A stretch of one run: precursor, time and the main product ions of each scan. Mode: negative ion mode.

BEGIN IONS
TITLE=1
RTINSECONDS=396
550.389 100
551.586 14
552.294 12
553.584 8
557.338 5
564.432 94
565.546 14
566.301 8
567.196 13
576.833 3
581.255 9
590.333 13
620.574 45
634.834 15
646.608 60
647.334 6
END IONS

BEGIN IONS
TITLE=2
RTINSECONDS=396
550.391 21
551.386 14
564.490 100
565.361 13
620.667 7
647.906 8
649.502 4
END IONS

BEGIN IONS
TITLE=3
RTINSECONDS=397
550.344 77
551.404 19
553.333 3
564.375 100
565.353 21
606.750 6
632.531 11
646.574 13
648.531 3
659.674 9
660.418 25
END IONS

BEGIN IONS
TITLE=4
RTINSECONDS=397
536.347 8
544.335 7
550.507 58
551.487 21
556.584 6
564.407 100
565.384 26
579.091 8
606.250 5
647.501 5
648.469 16
END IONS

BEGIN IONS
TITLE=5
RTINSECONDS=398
536.674 6
550.475 100
551.491 28
552.583 8
564.479 83
565.355 12
580.417 25
646.548 44
648.548 7
657.417 8
671.500 9
END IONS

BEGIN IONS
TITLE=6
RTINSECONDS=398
550.518 98
551.477 15
564.533 100
565.564 13
620.834 16
646.516 26
647.750 4
659.500 2
END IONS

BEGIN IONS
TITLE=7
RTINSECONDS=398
550.595 42
551.705 27
564.523 100
565.494 71
578.333 5
594.751 17
611.336 5
620.581 7
621.835 12
635.834 8
644.746 12
646.536 7
648.552 12
663.750 3
693.169 4
END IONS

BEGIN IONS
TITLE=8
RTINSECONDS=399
550.313 33
551.483 8
564.416 100
620.503 3
632.504 9
641.588 4
646.723 17
647.699 7
664.508 4
END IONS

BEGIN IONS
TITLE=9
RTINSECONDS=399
509.583 8
550.421 32
551.374 12
564.390 100
565.498 33
588.333 7
635.420 3
644.667 3
646.524 4
661.583 8
END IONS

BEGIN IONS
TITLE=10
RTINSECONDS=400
550.399 60
551.446 22
563.500 2
564.483 100
565.461 30
580.508 2
607.333 3
622.583 4
646.704 5
END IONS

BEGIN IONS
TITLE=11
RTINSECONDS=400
550.563 79
551.388 36
552.668 10
564.472 100
565.554 56
573.583 11
592.667 5
606.343 3
646.739 31
647.746 31
END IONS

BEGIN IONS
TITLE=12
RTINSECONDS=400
535.668 6
550.462 57
555.252 11
564.464 100
565.568 18
566.417 4
592.639 4
606.771 10
607.417 6
618.551 4
635.500 4
646.580 13
647.652 17
650.833 14
659.446 3
669.167 5
END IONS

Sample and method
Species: Mus musculus
Acquired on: TSQ Altis
Preparation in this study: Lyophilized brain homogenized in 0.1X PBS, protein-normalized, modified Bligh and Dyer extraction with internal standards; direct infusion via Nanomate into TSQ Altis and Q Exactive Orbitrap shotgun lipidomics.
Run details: material: cerebrum (brain); treatment: control diet (OpenStandard Diet); chromatography: None (Direct infusion); sample source: Cerebrum
Study: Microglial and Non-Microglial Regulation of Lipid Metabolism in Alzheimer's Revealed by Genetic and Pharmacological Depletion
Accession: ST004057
